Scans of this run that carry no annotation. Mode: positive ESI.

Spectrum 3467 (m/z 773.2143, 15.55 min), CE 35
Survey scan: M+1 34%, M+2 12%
m=287.1608 i=14 / m=449.1630 i=26 / m=611.0095 i=100

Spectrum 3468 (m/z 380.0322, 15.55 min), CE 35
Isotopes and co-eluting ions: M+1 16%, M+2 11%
m=311.8872 i=100

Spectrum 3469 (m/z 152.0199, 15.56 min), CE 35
m=89.9712 i=7 / m=93.9873 i=4 / m=106.0859 i=7 / m=107.0860 i=24 / m=108.0145 i=13 / m=109.0019 i=4 / m=111.0896 i=28 / m=123.9883 i=30 / m=134.1014 i=36 / m=135.0688 i=15 / m=136.0122 i=14 / m=140.1001 i=100 / m=144.1306 i=5

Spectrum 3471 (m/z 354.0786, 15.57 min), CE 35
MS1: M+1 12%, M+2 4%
m=177.0559 i=8 / m=207.9484 i=12 / m=225.0711 i=100 / m=278.9765 i=10

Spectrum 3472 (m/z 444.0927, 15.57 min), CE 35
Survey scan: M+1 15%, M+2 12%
m=251.0531 i=62 / m=314.9377 i=100 / m=369.0509 i=6 / m=380.0970 i=59

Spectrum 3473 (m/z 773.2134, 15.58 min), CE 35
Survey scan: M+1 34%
m=287.1264 i=11 / m=449.0786 i=27 / m=611.0038 i=100

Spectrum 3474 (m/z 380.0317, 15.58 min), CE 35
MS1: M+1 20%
m=311.8972 i=100

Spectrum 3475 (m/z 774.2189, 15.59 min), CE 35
m=287.0753 i=13 / m=288.0815 i=7 / m=449.0855 i=15 / m=450.1880 i=18 / m=601.4359 i=5 / m=610.9920 i=35 / m=612.0961 i=100

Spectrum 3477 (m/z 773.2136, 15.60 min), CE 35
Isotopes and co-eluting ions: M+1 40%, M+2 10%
m=287.0376 i=11 / m=449.0544 i=21 / m=611.0684 i=100

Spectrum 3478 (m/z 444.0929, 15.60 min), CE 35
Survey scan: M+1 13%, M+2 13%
m=251.0656 i=62 / m=314.9778 i=100 / m=369.0237 i=8 / m=380.1642 i=62 / m=426.0489 i=4

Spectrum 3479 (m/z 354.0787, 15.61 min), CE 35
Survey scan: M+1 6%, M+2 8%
m=177.0530 i=7 / m=208.0280 i=12 / m=225.0203 i=100 / m=279.0352 i=10

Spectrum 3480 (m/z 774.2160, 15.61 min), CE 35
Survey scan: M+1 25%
m=287.1983 i=7 / m=288.0574 i=6 / m=449.0630 i=17 / m=450.0896 i=17 / m=610.9567 i=44 / m=611.9411 i=100 / m=756.3013 i=5

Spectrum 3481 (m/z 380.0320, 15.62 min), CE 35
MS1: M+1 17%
m=312.0246 i=100

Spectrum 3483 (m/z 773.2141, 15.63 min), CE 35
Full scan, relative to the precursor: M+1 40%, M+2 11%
m=287.0816 i=11 / m=449.0478 i=23 / m=611.0217 i=100

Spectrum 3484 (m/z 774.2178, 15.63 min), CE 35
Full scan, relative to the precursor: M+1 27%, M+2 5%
m=287.0556 i=13 / m=288.1138 i=4 / m=449.1013 i=10 / m=450.0984 i=23 / m=611.1231 i=47 / m=612.0307 i=100

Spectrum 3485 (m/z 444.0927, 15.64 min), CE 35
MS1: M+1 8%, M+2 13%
m=251.0982 i=63 / m=315.0008 i=100 / m=369.0776 i=5 / m=380.0689 i=59

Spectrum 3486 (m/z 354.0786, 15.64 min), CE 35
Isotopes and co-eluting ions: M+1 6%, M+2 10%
m=177.0511 i=6 / m=207.9897 i=12 / m=225.0244 i=100 / m=279.1295 i=10

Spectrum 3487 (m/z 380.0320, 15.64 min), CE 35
m=310.1626 i=5 / m=311.1317 i=19 / m=311.9648 i=100

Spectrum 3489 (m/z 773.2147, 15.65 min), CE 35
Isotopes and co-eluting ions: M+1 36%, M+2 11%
m=287.1077 i=10 / m=449.0671 i=23 / m=611.0073 i=100

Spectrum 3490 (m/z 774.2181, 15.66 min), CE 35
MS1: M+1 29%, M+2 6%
m=287.0757 i=11 / m=449.0469 i=22 / m=611.0522 i=100

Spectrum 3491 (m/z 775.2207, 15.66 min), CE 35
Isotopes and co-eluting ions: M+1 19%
m=287.0938 i=8 / m=317.0669 i=4 / m=449.1756 i=6 / m=449.9974 i=14 / m=451.0287 i=8 / m=586.4922 i=7 / m=611.0438 i=21 / m=611.9775 i=23 / m=613.0584 i=100 / m=654.9683 i=6

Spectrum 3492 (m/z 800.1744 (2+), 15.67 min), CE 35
m=287.1049 i=27 / m=449.0564 i=32 / m=611.0836 i=100 / m=664.1711 i=20 / m=665.0665 i=30 / m=718.8146 i=22 / m=772.8069 i=36 / m=825.0490 i=15 / m=826.0616 i=42 / m=827.0728 i=98 / m=988.9379 i=26 / m=1112.8716 i=12 / m=1274.0031 i=17 / m=1435.9349 i=14

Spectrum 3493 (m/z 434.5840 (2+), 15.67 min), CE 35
m=145.0565 i=10 / m=287.0547 i=8 / m=332.9894 i=5 / m=353.4698 i=12 / m=378.9680 i=11 / m=413.8343 i=17 / m=449.0733 i=8 / m=502.9416 i=35 / m=662.9258 i=5 / m=664.8907 i=100

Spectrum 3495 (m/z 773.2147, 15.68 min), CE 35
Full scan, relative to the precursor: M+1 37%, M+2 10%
m=287.1135 i=14 / m=449.1530 i=22 / m=611.0420 i=100

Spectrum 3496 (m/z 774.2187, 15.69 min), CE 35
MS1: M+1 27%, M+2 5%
m=287.1058 i=10 / m=449.0851 i=20 / m=611.0536 i=100

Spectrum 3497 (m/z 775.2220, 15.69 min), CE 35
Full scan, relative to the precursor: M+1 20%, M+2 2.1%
m=266.1058 i=8 / m=288.2128 i=32 / m=449.2971 i=8 / m=450.1237 i=9 / m=451.0557 i=12 / m=611.2615 i=7 / m=612.1502 i=32 / m=613.1064 i=100 / m=631.4680 i=8 / m=645.2485 i=9 / m=692.8242 i=24 / m=701.8589 i=29 / m=723.3971 i=9 / m=731.4222 i=19

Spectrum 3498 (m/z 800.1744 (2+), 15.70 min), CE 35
m=287.1802 i=17 / m=449.1549 i=26 / m=611.0340 i=100 / m=664.0766 i=12 / m=665.1503 i=27 / m=718.9734 i=16 / m=772.8167 i=32 / m=825.0832 i=19 / m=826.2877 i=37 / m=827.1754 i=56 / m=988.9415 i=20 / m=1111.9863 i=11 / m=1273.9496 i=14 / m=1274.8839 i=20

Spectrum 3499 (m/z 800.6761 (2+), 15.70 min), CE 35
m=287.0737 i=13 / m=449.0668 i=26 / m=610.9996 i=95 / m=612.0250 i=8 / m=665.0541 i=38 / m=719.0485 i=18 / m=772.8842 i=33 / m=826.4935 i=19 / m=827.1296 i=100 / m=828.0361 i=7 / m=988.9830 i=26 / m=1112.8092 i=15 / m=1274.9819 i=14 / m=1436.8719 i=9

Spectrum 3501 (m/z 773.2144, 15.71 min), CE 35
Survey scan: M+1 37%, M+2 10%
m=287.0611 i=12 / m=449.1044 i=21 / m=611.0159 i=100

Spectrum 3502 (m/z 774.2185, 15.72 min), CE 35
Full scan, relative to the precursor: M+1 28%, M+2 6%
m=287.1155 i=10 / m=449.0985 i=20 / m=611.0359 i=100

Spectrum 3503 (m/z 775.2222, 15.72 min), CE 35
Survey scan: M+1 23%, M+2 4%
m=286.9409 i=16 / m=319.0484 i=8 / m=331.2007 i=11 / m=424.9754 i=7 / m=449.3032 i=12 / m=450.0368 i=7 / m=493.2703 i=14 / m=525.3986 i=8 / m=612.2288 i=29 / m=613.1708 i=100 / m=645.4327 i=11 / m=692.8120 i=12 / m=747.0695 i=7 / m=758.2966 i=8

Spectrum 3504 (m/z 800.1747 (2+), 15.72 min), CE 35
m=287.1529 i=18 / m=449.1570 i=33 / m=503.0485 i=7 / m=611.0465 i=100 / m=664.1987 i=9 / m=665.0757 i=44 / m=718.9993 i=23 / m=772.9427 i=34 / m=826.5734 i=35 / m=827.2091 i=95 / m=988.8954 i=47 / m=1112.9103 i=15 / m=1274.9993 i=17 / m=1436.9670 i=13

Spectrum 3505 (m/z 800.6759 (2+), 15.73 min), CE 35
m=287.1427 i=17 / m=449.1086 i=21 / m=503.0956 i=5 / m=611.0448 i=79 / m=664.4709 i=5 / m=665.0953 i=29 / m=719.0652 i=12 / m=772.8891 i=22 / m=827.0235 i=100 / m=828.1719 i=7 / m=988.9042 i=26 / m=1113.0417 i=8 / m=1274.8492 i=14 / m=1436.8008 i=10

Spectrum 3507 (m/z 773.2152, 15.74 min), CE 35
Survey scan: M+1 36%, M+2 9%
m=287.1765 i=11 / m=449.1790 i=24 / m=611.0181 i=100

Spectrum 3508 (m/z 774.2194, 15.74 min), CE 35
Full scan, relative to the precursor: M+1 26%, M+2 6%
m=287.0814 i=10 / m=449.0701 i=20 / m=611.0383 i=100

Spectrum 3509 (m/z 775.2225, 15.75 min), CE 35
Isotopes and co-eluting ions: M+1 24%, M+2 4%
m=448.9796 i=28 / m=450.9459 i=5 / m=481.3266 i=4 / m=547.2922 i=4 / m=611.3132 i=8 / m=611.9984 i=68 / m=613.1214 i=100 / m=618.4395 i=4 / m=645.3430 i=9 / m=669.2194 i=6 / m=739.4783 i=7 / m=757.1998 i=5 / m=758.5927 i=9

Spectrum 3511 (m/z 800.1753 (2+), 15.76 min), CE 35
m=287.1239 i=20 / m=449.0579 i=26 / m=611.0035 i=100 / m=664.0070 i=13 / m=665.0209 i=33 / m=718.7502 i=10 / m=772.8109 i=32 / m=825.0248 i=21 / m=826.2247 i=37 / m=827.2171 i=63 / m=988.2564 i=11 / m=989.0071 i=20 / m=1273.8480 i=10 / m=1274.8148 i=13

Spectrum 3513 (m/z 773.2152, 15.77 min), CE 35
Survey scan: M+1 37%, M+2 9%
m=287.0933 i=12 / m=449.0604 i=20 / m=611.0140 i=100

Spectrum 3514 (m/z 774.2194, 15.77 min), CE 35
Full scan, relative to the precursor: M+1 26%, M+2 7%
m=287.1551 i=10 / m=449.0607 i=21 / m=610.9872 i=100

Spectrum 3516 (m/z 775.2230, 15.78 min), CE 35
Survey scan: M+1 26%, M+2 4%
m=289.1040 i=4 / m=450.0126 i=9 / m=450.8309 i=15 / m=566.4481 i=6 / m=593.2750 i=7 / m=611.0789 i=12 / m=613.0764 i=100 / m=679.9815 i=4 / m=733.0125 i=6 / m=739.5750 i=5 / m=744.6384 i=6 / m=758.3950 i=4

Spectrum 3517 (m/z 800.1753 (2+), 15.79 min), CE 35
m=287.1400 i=19 / m=449.0632 i=28 / m=611.0439 i=100 / m=664.3428 i=12 / m=665.1792 i=31 / m=718.9427 i=18 / m=772.8629 i=29 / m=826.4839 i=27 / m=827.0882 i=91 / m=988.8010 i=31 / m=1113.1055 i=13 / m=1274.2340 i=7 / m=1274.9347 i=17 / m=1437.0001 i=9

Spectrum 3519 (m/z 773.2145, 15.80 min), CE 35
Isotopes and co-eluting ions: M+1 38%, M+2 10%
m=287.0527 i=11 / m=449.1335 i=21 / m=611.0497 i=100

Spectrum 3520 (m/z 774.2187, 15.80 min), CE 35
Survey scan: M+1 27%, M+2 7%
m=287.0581 i=9 / m=449.0715 i=21 / m=611.0289 i=100

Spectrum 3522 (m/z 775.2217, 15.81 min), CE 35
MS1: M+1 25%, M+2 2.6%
m=287.1498 i=6 / m=449.0222 i=17 / m=450.2360 i=8 / m=451.1280 i=6 / m=492.9228 i=5 / m=595.3006 i=7 / m=611.5215 i=10 / m=612.3272 i=34 / m=613.0836 i=100 / m=753.2145 i=9

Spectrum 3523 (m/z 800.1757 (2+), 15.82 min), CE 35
m=287.1316 i=22 / m=449.0360 i=29 / m=503.1074 i=8 / m=610.9544 i=100 / m=664.9219 i=43 / m=718.8556 i=19 / m=772.9047 i=31 / m=826.3416 i=24 / m=827.1364 i=97 / m=988.2983 i=7 / m=988.9509 i=29 / m=1113.0227 i=12 / m=1274.9747 i=21 / m=1436.9796 i=16

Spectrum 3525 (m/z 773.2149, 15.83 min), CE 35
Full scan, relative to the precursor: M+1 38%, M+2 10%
m=287.0748 i=13 / m=449.0466 i=22 / m=610.9979 i=100

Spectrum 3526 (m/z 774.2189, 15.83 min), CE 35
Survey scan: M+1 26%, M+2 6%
m=287.1118 i=9 / m=449.0587 i=20 / m=611.0308 i=100

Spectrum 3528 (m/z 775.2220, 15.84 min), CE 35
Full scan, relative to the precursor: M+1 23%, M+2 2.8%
m=287.1815 i=11 / m=288.3125 i=8 / m=341.3691 i=6 / m=559.4961 i=5 / m=610.5182 i=11 / m=611.1635 i=20 / m=611.9783 i=15 / m=613.0432 i=100 / m=645.2934 i=5 / m=671.6693 i=10

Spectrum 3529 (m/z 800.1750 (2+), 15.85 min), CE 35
m=287.0448 i=21 / m=449.1071 i=24 / m=611.0310 i=90 / m=664.3891 i=11 / m=665.1802 i=37 / m=718.9381 i=17 / m=772.8680 i=28 / m=826.2559 i=18 / m=827.1872 i=100 / m=988.2106 i=7 / m=988.9981 i=31 / m=1112.9236 i=12 / m=1274.9867 i=17 / m=1436.9020 i=12

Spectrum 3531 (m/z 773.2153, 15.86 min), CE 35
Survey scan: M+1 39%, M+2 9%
m=287.0919 i=12 / m=449.0574 i=21 / m=610.9681 i=100

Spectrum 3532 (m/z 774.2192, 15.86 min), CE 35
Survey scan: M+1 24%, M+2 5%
m=287.1262 i=10 / m=449.1104 i=20 / m=611.0296 i=100

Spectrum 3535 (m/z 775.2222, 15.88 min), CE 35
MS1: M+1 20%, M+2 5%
m=287.1967 i=7 / m=449.2137 i=19 / m=450.1794 i=7 / m=451.1299 i=4 / m=610.9643 i=18 / m=612.0629 i=33 / m=613.0248 i=100

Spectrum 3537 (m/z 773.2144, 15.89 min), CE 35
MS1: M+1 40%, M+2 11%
m=287.1835 i=12 / m=449.0667 i=21 / m=611.0458 i=100

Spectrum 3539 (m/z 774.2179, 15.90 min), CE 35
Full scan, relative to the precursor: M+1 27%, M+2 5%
m=287.2043 i=12 / m=288.2331 i=7 / m=449.0037 i=16 / m=450.0809 i=20 / m=611.0781 i=62 / m=612.0535 i=100

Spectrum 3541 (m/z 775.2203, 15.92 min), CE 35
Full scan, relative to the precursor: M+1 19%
m=287.0769 i=6 / m=288.1673 i=4 / m=288.9304 i=6 / m=449.0034 i=5 / m=450.1763 i=7 / m=451.1221 i=7 / m=489.3389 i=8 / m=610.9737 i=15 / m=612.2220 i=26 / m=613.1347 i=100 / m=660.6883 i=4 / m=717.3113 i=5 / m=757.1053 i=11 / m=758.4558 i=5

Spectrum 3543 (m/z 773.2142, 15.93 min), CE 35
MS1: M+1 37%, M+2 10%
m=287.1014 i=11 / m=449.1378 i=22 / m=611.0256 i=100

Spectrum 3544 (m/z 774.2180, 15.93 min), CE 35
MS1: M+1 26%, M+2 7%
m=287.1356 i=8 / m=288.1004 i=4 / m=448.9085 i=15 / m=450.0977 i=25 / m=593.4805 i=4 / m=611.0181 i=33 / m=612.0930 i=100

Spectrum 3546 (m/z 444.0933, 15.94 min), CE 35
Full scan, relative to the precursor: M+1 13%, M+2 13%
m=251.1144 i=62 / m=314.9463 i=100 / m=369.1455 i=4 / m=380.1613 i=51

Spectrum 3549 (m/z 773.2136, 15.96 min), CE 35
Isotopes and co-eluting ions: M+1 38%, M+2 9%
m=287.1187 i=12 / m=449.0543 i=20 / m=611.0458 i=100

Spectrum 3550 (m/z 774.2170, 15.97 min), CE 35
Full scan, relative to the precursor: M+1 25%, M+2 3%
m=286.9732 i=9 / m=288.1219 i=6 / m=449.1120 i=16 / m=450.0424 i=11 / m=610.9777 i=61 / m=612.1131 i=100

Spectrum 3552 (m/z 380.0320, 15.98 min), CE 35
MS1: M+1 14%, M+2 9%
m=311.8612 i=100

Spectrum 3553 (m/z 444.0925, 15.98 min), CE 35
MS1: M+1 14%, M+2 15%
m=251.1270 i=61 / m=315.0314 i=100 / m=369.1044 i=4 / m=380.0732 i=50 / m=426.0835 i=6

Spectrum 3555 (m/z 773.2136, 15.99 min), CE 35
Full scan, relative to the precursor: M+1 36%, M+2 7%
m=287.1427 i=14 / m=449.0405 i=23 / m=611.0046 i=100

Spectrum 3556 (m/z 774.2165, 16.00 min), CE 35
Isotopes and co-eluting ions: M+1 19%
m=287.1751 i=8 / m=288.0596 i=7 / m=449.0862 i=19 / m=449.9962 i=8 / m=592.9283 i=6 / m=611.0229 i=82 / m=612.0659 i=100 / m=755.3703 i=6

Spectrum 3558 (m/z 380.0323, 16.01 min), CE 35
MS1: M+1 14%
m=311.0423 i=15 / m=311.9240 i=100

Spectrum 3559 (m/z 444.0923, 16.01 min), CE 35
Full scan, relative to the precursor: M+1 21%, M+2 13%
m=251.0418 i=64 / m=314.9121 i=100 / m=369.0336 i=5 / m=380.0504 i=57 / m=425.9392 i=7

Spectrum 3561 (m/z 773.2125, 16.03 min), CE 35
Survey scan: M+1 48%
m=287.0685 i=13 / m=449.1023 i=27 / m=610.9977 i=100

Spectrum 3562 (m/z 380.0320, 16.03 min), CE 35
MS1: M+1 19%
m=311.2308 i=10 / m=311.9599 i=100

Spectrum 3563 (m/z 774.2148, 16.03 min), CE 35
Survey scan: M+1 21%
m=287.0885 i=23 / m=449.3432 i=15 / m=450.1919 i=14 / m=593.1585 i=5 / m=611.0623 i=39 / m=612.0814 i=100 / m=631.0400 i=6 / m=701.0693 i=4 / m=710.1871 i=4

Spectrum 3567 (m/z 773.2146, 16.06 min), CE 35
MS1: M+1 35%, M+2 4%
m=287.0753 i=13 / m=449.0685 i=25 / m=611.0190 i=100

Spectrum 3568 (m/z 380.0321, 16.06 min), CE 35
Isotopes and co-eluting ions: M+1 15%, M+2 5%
m=311.0170 i=4 / m=311.9344 i=100

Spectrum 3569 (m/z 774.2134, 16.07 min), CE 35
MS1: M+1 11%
m=287.2443 i=11 / m=288.2388 i=10 / m=418.3282 i=4 / m=449.1081 i=13 / m=450.1084 i=13 / m=611.0867 i=31 / m=612.0627 i=100 / m=691.6425 i=8 / m=730.2159 i=4

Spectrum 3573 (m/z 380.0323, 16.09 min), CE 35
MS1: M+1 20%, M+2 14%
m=311.8660 i=100

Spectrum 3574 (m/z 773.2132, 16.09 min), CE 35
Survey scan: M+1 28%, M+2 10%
m=287.0831 i=13 / m=449.1330 i=24 / m=611.0322 i=100

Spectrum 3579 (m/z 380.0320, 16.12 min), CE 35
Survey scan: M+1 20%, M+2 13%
m=311.9146 i=100

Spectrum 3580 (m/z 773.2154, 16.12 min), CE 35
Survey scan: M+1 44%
m=287.1646 i=13 / m=449.0578 i=28 / m=611.0025 i=100 / m=755.1158 i=4

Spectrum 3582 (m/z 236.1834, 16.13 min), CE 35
m=86.1087 i=100 / m=87.1038 i=55 / m=151.0213 i=5 / m=166.0944 i=58

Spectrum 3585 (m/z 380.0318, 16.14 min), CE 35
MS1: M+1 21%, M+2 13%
m=311.9617 i=100

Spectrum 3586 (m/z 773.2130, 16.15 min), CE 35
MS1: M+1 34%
m=287.0578 i=12 / m=449.1263 i=16 / m=611.1307 i=100 / m=755.1804 i=6

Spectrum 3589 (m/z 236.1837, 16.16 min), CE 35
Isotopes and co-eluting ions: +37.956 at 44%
m=86.0731 i=100 / m=87.0844 i=60 / m=151.0515 i=5 / m=166.1472 i=58

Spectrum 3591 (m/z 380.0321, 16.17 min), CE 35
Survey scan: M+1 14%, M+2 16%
m=311.9021 i=100

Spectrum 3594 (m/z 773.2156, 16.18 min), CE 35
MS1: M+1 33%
m=287.1586 i=18 / m=449.0947 i=38 / m=592.9880 i=4 / m=610.3311 i=11 / m=610.9581 i=100 / m=729.2955 i=5

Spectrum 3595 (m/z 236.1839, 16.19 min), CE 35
m=86.1106 i=100 / m=166.0842 i=57

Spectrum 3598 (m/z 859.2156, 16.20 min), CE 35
m=287.0410 i=100 / m=329.1214 i=4 / m=449.1523 i=63 / m=491.0726 i=5 / m=517.0844 i=4 / m=535.0546 i=16 / m=611.0943 i=55 / m=696.9515 i=47

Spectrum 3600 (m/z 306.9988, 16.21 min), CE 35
m=130.1256 i=8 / m=261.0811 i=5 / m=265.8524 i=100 / m=283.7574 i=6 / m=289.0992 i=8

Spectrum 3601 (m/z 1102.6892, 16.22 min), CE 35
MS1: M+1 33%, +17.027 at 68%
m=339.2507 i=11 / m=485.3326 i=21 / m=486.3314 i=19 / m=514.1487 i=6 / m=607.4325 i=6 / m=647.3842 i=22 / m=648.2854 i=26 / m=665.3660 i=96 / m=666.3680 i=100 / m=835.3033 i=8 / m=892.5920 i=8 / m=989.2102 i=27 / m=1044.3708 i=25 / m=1084.4976 i=39

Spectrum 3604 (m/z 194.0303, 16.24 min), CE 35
m=105.0746 i=6 / m=151.9614 i=100

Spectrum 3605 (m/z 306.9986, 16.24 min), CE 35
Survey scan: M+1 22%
m=130.1205 i=21 / m=248.9900 i=7 / m=261.1007 i=13 / m=262.8087 i=6 / m=265.9108 i=100 / m=288.2161 i=9 / m=289.1723 i=17

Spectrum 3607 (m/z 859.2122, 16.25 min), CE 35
m=287.0984 i=100 / m=329.1347 i=6 / m=449.0743 i=65 / m=517.1467 i=5 / m=534.9910 i=13 / m=611.0413 i=50 / m=678.8757 i=4 / m=697.0942 i=68

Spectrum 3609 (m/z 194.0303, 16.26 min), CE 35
m=105.0190 i=6 / m=152.0287 i=100

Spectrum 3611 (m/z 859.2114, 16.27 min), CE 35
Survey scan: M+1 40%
m=287.1502 i=100 / m=329.0305 i=9 / m=449.0496 i=64 / m=517.1680 i=10 / m=535.0350 i=13 / m=611.0002 i=54 / m=679.2189 i=7 / m=696.8812 i=65

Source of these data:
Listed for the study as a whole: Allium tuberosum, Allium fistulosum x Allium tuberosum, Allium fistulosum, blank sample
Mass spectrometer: LTQ-FT (Thermo Fisher Scientific)
Sample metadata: cultivar: Nakamidori; tissue: leaf; organism: Allium fistulosum x Allium tuberosum
Title: Comaparaive metabolite analysis of three Allium species
